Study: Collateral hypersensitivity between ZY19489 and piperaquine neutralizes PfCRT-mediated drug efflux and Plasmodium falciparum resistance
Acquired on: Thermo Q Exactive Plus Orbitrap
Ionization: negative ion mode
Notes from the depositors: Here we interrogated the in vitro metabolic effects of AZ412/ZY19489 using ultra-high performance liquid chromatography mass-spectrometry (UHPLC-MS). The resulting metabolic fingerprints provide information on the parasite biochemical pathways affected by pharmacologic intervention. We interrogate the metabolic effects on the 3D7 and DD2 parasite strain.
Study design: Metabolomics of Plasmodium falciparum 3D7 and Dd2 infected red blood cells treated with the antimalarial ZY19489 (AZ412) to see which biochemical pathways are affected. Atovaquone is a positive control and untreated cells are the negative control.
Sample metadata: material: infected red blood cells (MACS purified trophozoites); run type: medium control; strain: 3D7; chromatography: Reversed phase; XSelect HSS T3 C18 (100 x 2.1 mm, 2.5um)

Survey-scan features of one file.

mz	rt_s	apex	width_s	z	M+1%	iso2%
87.045	6	5.1e6	9	-	-	-
115.077	6	2.0e6	7	-	-	-
143.108	6	2.0e6	8	-	-	-
141.017	10	2.5e6	7	-	-	-
87.045	12	4.0e6	4	-	-	-
141.017	12	2.0e6	4	-	-	-
157.123	14	6.6e6	5	-	-	-
143.108	14	1.9e6	4	-	-	-
141.092	14	1.6e6	7	-	-	-
87.045	15	4.2e6	3	-	-	-
87.045	18	4.4e6	3	-	-	-
157.123	19	7.2e6	2	-	-	-
87.045	19	5.1e6	5	-	-	-
141.017	19	2.2e6	9	-	-	-
143.108	19	2.0e6	10	-	-	-
159.103	19	1.7e6	14	-	-	-
156.103	19	1.5e6	65	1	8	-
155.072	19	1.2e6	63	-	-	-
115.077	20	2.0e6	4	-	-	-
141.092	21	1.6e6	7	-	-	-
157.123	21	6.6e6	2	-	-	-
157.123	25	6.2e6	9	-	-	-
87.045	26	3.9e6	4	-	-	-
141.017	26	2.0e6	4	-	-	-
143.108	26	1.6e6	3	-	-	-
87.045	30	4.1e6	4	-	-	-
157.123	37	6.1e6	7	-	-	-
115.077	37	1.9e6	21	-	-	-
141.092	40	1.5e6	50	-	-	-
141.017	41	2.1e6	8	-	-	-
157.123	43	5.6e6	4	-	-	-
143.108	43	1.7e6	7	-	-	-
157.123	44	6.2e6	8	-	-	-
115.077	44	1.8e6	7	-	-	-
157.087	44	1.2e6	64	-	-	-
159.103	44	1.5e6	48	-	-	-
87.045	47	3.8e6	3	-	-	-
157.123	50	5.6e6	3	-	-	-
143.108	50	1.7e6	27	-	-	-
201.026	51	1.6e6	5	1	7	15
141.017	53	4.9e6	7	-	-	-
87.045	59	4.0e6	4	-	-	-
157.123	59	5.1e6	4	-	-	-
141.017	64	2.7e7	5	-	-	-
157.123	65	5.9e6	7	-	-	-
87.045	68	4.7e6	4	-	-	-
87.045	70	4.6e6	5	-	-	-
115.077	70	2.0e6	29	-	-	-
121.030	72	1.2e6	51	-	-	-
141.017	73	4.4e7	8	1	0	-
797.043	75	1.2e6	13	1	23	5
633.036	75	3.2e6	13	1	18	4
87.045	76	3.5e6	3	-	-	-
715.040	76	2.5e6	12	1	20	5
141.017	77	7.0e7	2	-	-	-
141.017	81	1.0e8	4	1	0	1
223.020	81	2.2e7	10	1	7	1
305.023	81	2.1e7	11	1	10	2
387.027	81	1.4e7	12	1	11	2
469.030	81	7.6e6	12	1	13	2
551.033	81	5.4e6	12	1	15	3
142.020	81	4.7e6	10	1	2	-
87.045	81	3.8e6	3	-	-	-
127.001	81	1.4e6	4	1	4	-
320.997	81	1.2e6	10	1	10	9
403.001	81	1.2e6	10	1	12	8
291.008	81	1.0e6	14	-	-	-
156.991	81	1.0e6	9	-	-	-
127.997	81	8.6e5	4	-	-	-
209.005	81	8.1e5	3	1	7	-
567.007	81	7.7e5	11	1	16	-
169.048	82	9.2e5	13	1	6	-
173.104	82	7.0e6	4	1	6	-
255.108	82	3.9e6	3	1	8	-
337.111	82	2.1e6	3	1	9	-
239.077	82	1.9e6	6	1	9	-
186.038	82	1.8e6	5	1	5	-
213.050	82	1.7e6	5	1	7	-
115.077	82	1.7e6	31	-	-	-
419.114	82	1.3e6	3	1	16	-
233.155	82	1.1e6	282	1	19	-
129.092	82	1.1e6	32	1	9	-
154.062	82	1.0e6	5	1	6	-
501.117	82	8.4e5	3	1	14	-
157.123	83	5.4e6	7	-	-	-
157.087	83	9.2e5	322	1	10	-
288.182	83	7.8e5	104	-	-	-
87.045	83	4.9e6	4	1	4	-
200.054	83	2.2e6	6	1	7	-
131.046	83	2.1e6	6	1	5	-
212.054	83	1.0e6	6	1	9	12
217.003	83	9.9e5	5	1	5	-
130.051	84	2.2e6	6	1	7	5
145.062	84	1.0e6	6	1	7	-
118.051	84	1.9e6	6	1	5	-
164.039	86	1.7e6	5	1	6	4
114.056	87	2.1e6	2	-	-	-
114.056	89	7.7e6	4	1	6	1
196.059	89	3.0e6	5	1	9	-
278.062	89	8.6e5	5	1	9	-
116.072	92	3.1e6	2	-	-	-
141.017	93	1.6e7	6	-	-	-
198.075	93	2.7e6	17	1	7	1
141.017	97	1.1e7	5	-	-	-
157.123	98	5.2e6	9	-	-	-
141.017	102	8.0e6	6	-	-	-
116.072	105	6.7e6	13	1	6	-
157.123	105	5.1e6	3	-	-	-
141.017	107	5.5e6	5	-	-	-
143.108	108	1.6e6	31	-	-	-
121.030	108	1.3e6	97	-	-	-
155.072	108	8.8e5	208	-	-	-
218.140	108	8.2e5	302	-	-	-
141.017	111	5.0e6	2	-	-	-
141.017	116	4.6e6	12	-	-	-
87.045	117	4.0e6	3	-	-	-
157.123	119	6.3e6	8	1	0	-
143.108	119	1.8e6	12	-	-	-
171.103	119	1.7e6	322	-	-	-
171.139	119	1.6e6	329	-	-	-
141.092	119	1.4e6	336	-	-	-
156.103	119	1.3e6	301	-	-	-
143.108	123	1.6e6	4	-	-	-
141.017	124	3.2e6	3	-	-	-
157.123	125	5.6e6	8	1	11	-
148.044	127	2.6e6	5	-	-	-
182.989	127	9.1e5	63	-	-	-
148.044	129	3.1e6	2	1	8	5
141.017	129	2.7e6	5	-	-	-
87.045	130	3.7e6	6	-	-	-
115.077	130	1.6e6	2	-	-	-
157.123	131	5.5e6	7	-	-	-
148.044	131	3.1e6	6	1	8	-
157.123	136	5.2e6	3	-	-	-
87.045	136	3.7e6	3	-	-	-
141.017	136	2.5e6	3	-	-	-
157.123	139	4.6e6	3	-	-	-
157.123	145	4.8e6	2	1	0	-
157.062	146	8.7e5	4	1	7	-
141.017	151	2.8e6	3	-	-	-
143.108	151	1.4e6	6	-	-	-
217.003	152	9.1e5	52	1	7	-
141.017	152	2.9e6	3	-	-	-
159.103	152	1.2e6	321	-	-	-
182.989	152	1.0e6	127	-	-	-
157.124	153	4.5e6	2	-	-	-
130.087	157	1.0e6	2	-	-	-
143.108	159	1.5e6	8	-	-	-
130.087	161	1.4e7	4	-	-	-
157.123	162	5.1e6	2	-	-	-
87.045	162	3.8e6	2	-	-	-
212.091	162	8.3e5	22	-	-	-
130.087	165	2.1e7	10	1	0	-
283.164	165	1.2e6	11	-	-	-
131.091	167	2.0e6	21	1	4	-
143.108	167	1.4e6	4	-	-	-
226.075	167	1.1e6	26	1	6	-
87.045	170	3.3e6	4	-	-	-
157.123	175	5.1e6	4	-	-	-
146.046	175	5.1e6	2	-	-	-
115.077	175	1.5e6	15	-	-	-
146.046	176	5.6e6	11	-	-	-
157.123	176	5.1e6	12	-	-	-
143.108	176	1.5e6	12	-	-	-
130.087	177	1.7e7	3	-	-	-
130.087	180	1.6e7	3	-	-	-
87.045	183	2.7e6	5	-	-	-
130.087	187	1.1e7	6	-	-	-
157.123	187	4.4e6	4	-	-	-
132.030	190	1.4e6	4	-	-	-
180.067	190	6.1e6	15	1	10	1
143.108	190	1.4e6	8	-	-	-
132.030	194	3.0e6	5	-	-	-
146.046	196	1.3e7	4	1	0	-
143.108	197	1.4e6	10	-	-	-
146.046	197	1.5e7	4	1	0	1
132.030	197	3.9e6	3	-	-	-
147.049	197	8.3e5	8	1	16	-
130.087	198	2.0e6	21	-	-	-
146.046	201	6.6e6	2	-	-	-
141.017	203	1.5e6	18	-	-	-
141.017	210	1.7e6	15	-	-	-
157.123	211	4.8e6	2	-	-	-
157.123	215	4.9e6	4	-	-	-
143.108	215	1.4e6	4	-	-	-
87.045	216	2.8e6	3	-	-	-
130.088	219	1.2e6	3	-	-	-
87.045	220	3.0e6	3	-	-	-
157.123	221	5.0e6	4	-	-	-
132.030	221	3.0e6	4	-	-	-
143.108	221	1.4e6	5	-	-	-
157.123	224	5.3e6	7	-	-	-
141.017	224	1.8e6	13	-	-	-
143.108	224	1.5e6	7	-	-	-
132.030	226	5.4e6	2	-	-	-
132.030	227	1.1e7	4	-	-	-
87.045	228	2.8e6	4	-	-	-
115.077	229	1.3e6	3	-	-	-
157.123	229	4.4e6	4	-	-	-
132.030	231	1.3e7	4	1	0	1
